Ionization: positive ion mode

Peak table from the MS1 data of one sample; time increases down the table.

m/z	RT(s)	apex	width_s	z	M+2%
105.953	994	1.2e1	9	-	-
638.636	995	5.6e1	4	-	-
646.611	995	5.2e1	6	-	-
595.584	995	5.1e1	5	-	-
648.637	995	5.0e1	5	-	-
607.583	995	4.3e1	4	-	-
619.591	995	4.0e1	7	-	-
524.514	995	3.5e1	4	-	-
611.612	995	2.1e1	3	-	-
612.510	995	2.0e1	4	-	-
112.082	995	1.6e1	3	-	-
140.997	995	1.1e1	4	-	-
564.543	995	5.9e1	8	-	-
609.594	995	3.8e1	3	-	-
720.690	995	3.4e1	4	-	-
645.593	995	3.2e1	6	-	-
103.958	995	2.5e1	12	-	-
696.659	995	2.4e1	4	-	-
217.103	995	2.3e1	6	-	-
590.550	996	5.8e1	3	-	-
605.560	996	4.4e1	5	-	-
522.494	996	3.2e1	8	-	-
549.495	996	3.0e1	5	-	-
617.449	996	2.0e1	5	-	-
692.489	996	1.1e1	3	-	-
443.334	996	2.9e1	13	-	-
452.405	996	1.8e1	3	-	-
556.456	996	1.8e1	4	-	-
699.640	996	1.1e1	4	-	-
765.546	996	1.1e1	4	-	-
650.643	997	4.8e1	13	-	-
642.578	997	4.1e1	5	-	-
577.533	997	3.8e1	13	-	-
670.621	997	3.2e1	5	-	-
700.660	997	2.7e1	7	-	-
273.166	997	2.5e1	5	-	-
542.566	997	2.1e1	4	-	-
487.368	997	1.8e1	4	-	-
170.097	997	1.3e1	3	-	-
632.594	997	5.7e1	5	1	-
582.582	997	5.1e1	8	-	-
603.546	997	3.9e1	6	-	-
628.553	997	3.8e1	7	-	-
523.486	997	2.7e1	4	-	-
491.415	997	1.8e1	5	-	-
610.612	998	5.7e1	3	-	-
596.606	998	5.3e1	7	-	-
616.565	998	4.8e1	4	-	-
562.527	998	4.2e1	6	-	-
690.675	998	3.4e1	11	-	-
526.535	998	2.7e1	5	-	-
102.131	998	2.4e1	7	-	-
355.281	998	2.0e1	4	-	-
102.092	998	2.0e1	6	-	-
519.447	998	1.9e1	3	-	-
480.446	998	1.1e1	5	-	-
538.518	998	4.9e1	3	-	-
666.658	998	4.4e1	6	-	-
602.555	998	3.7e1	6	-	-
657.595	998	3.1e1	4	-	-
568.469	998	2.4e1	5	-	-
621.598	999	4.7e1	5	-	-
686.620	999	3.8e1	8	-	-
540.529	999	3.6e1	5	-	-
529.418	999	3.3e1	5	-	-
675.645	999	3.2e1	5	-	-
385.302	999	2.9e1	5	-	-
589.540	999	2.9e1	8	-	-
510.482	999	2.8e1	5	-	-
105.957	999	1.4e1	5	-	-
562.517	1000	5.1e1	6	-	-
406.326	1000	4.1e1	3	-	-
146.984	1000	4.1e1	10	-	-
603.558	1000	4.0e1	7	-	-
534.493	1000	3.6e1	12	-	-
557.458	1000	1.7e1	4	-	-
171.148	1000	1.2e1	4	-	-
676.651	1000	5.0e1	3	-	-
643.579	1000	2.7e1	8	-	-
692.689	1000	2.6e1	5	-	-
371.280	1000	2.6e1	4	-	-
626.653	1000	2.5e1	4	-	-
659.635	1000	2.2e1	3	-	-
763.537	1000	2.1e1	5	-	-
250.182	1000	1.7e1	4	-	-
707.477	1000	1.6e1	4	-	-
484.377	1000	1.5e1	6	-	-
526.521	1001	3.7e1	4	-	-
327.243	1001	2.0e1	8	-	-
521.469	1001	2.0e1	4	-	-
341.265	1001	1.9e1	3	-	-
616.574	1002	4.7e1	4	-	-
401.287	1002	4.1e1	21	-	-
540.545	1002	3.8e1	4	-	-
571.478	1002	2.6e1	3	-	-
706.728	1002	2.1e1	6	-	-
129.989	1002	1.5e1	7	-	-
617.574	1002	3.4e1	4	-	-
537.512	1002	2.9e1	4	-	-
445.311	1002	2.9e1	4	-	-
